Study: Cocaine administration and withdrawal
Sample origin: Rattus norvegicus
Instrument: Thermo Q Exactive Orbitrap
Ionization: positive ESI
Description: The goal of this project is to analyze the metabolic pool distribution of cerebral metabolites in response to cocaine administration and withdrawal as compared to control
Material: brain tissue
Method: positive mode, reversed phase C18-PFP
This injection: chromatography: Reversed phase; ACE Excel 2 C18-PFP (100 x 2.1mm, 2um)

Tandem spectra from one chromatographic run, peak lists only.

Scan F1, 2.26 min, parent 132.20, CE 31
1. 86.12 100%

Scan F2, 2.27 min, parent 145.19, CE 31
1. 85.12 100%
2. 86.10 6%
3. 103.21 5%
4. 118.10 17%
5. 127.14 46%

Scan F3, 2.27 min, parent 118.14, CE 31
1. 72.12 100%

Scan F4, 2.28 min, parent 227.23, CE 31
1. 100.14 5%
2. 209.14 100%
3. 210.14 4%

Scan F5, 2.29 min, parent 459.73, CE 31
1. 156.18 50%
2. 157.19 5%
3. 226.16 3%
4. 257.19 3%
5. 275.29 3%
6. 341.26 7%
7. 358.31 5%
8. 368.10 51%
9. 368.77 5%
10. 377.19 16%
11. 378.32 3%
12. 393.80 3%
13. 395.05 5%
14. 412.37 16%
15. 413.17 13%
16. 426.46 4%
17. 427.27 17%
18. 440.30 5%
19. 441.24 3%
20. 442.29 6%
21. 443.27 38%
22. 446.03 46%
23. 447.82 4%
24. 449.44 7%
25. 450.61 100%

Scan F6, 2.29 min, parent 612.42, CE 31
1. 377.21 8%
2. 438.40 9%
3. 451.29 9%
4. 462.33 13%
5. 490.33 24%
6. 507.21 10%
7. 508.31 34%
8. 526.57 18%
9. 549.55 11%
10. 550.41 12%
11. 551.57 20%
12. 554.80 27%
13. 556.62 31%
14. 557.64 10%
15. 560.70 25%
16. 563.63 7%
17. 565.47 8%
18. 566.32 11%
19. 567.28 7%
20. 569.22 41%
21. 570.05 15%
22. 574.57 23%
23. 594.37 39%
24. 595.36 9%
25. 597.22 8%
26. 600.21 100%
27. 600.96 23%
28. 601.98 20%

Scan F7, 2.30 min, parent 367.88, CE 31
1. 235.92 7%
2. 269.04 12%
3. 303.79 13%
4. 353.41 100%
5. 354.44 4%

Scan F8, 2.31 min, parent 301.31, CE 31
1. 101.21 9%
2. 119.18 3%
3. 145.12 51%
4. 146.16 5%
5. 158.20 4%
6. 159.18 17%
7. 160.15 24%
8. 161.22 4%
9. 201.12 65%
10. 202.22 15%
11. 203.24 14%
12. 216.28 4%
13. 218.26 5%
14. 220.18 30%
15. 221.32 4%
16. 227.21 10%
17. 229.21 9%
18. 230.23 11%
19. 241.20 4%
20. 242.23 7%
21. 244.18 100%
22. 245.29 21%
23. 256.16 3%
24. 258.34 4%
25. 284.17 8%

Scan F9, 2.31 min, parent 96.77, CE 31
1. 55.05 16%
2. 67.27 4%
3. 68.23 20%
4. 69.14 100%
5. 79.13 86%
6. 79.93 6%
7. 97.09 21%

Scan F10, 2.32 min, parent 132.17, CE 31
1. 86.24 100%

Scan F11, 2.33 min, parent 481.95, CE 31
1. 175.21 8%
2. 258.31 6%
3. 288.33 4%
4. 297.71 5%
5. 306.60 6%
6. 364.90 13%
7. 373.27 8%
8. 385.34 6%
9. 408.12 5%
10. 413.54 6%
11. 416.28 6%
12. 421.99 9%
13. 427.38 4%
14. 428.37 5%
15. 441.37 6%
16. 442.47 9%
17. 444.39 6%
18. 448.09 9%
19. 455.62 9%
20. 461.44 22%
21. 462.20 6%
22. 463.88 6%
23. 467.20 100%
24. 468.18 7%
25. 469.72 24%
26. 470.42 26%
27. 471.13 9%
28. 475.83 11%

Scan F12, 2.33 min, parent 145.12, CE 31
1. 85.11 100%
2. 86.15 6%
3. 103.09 5%
4. 127.06 46%
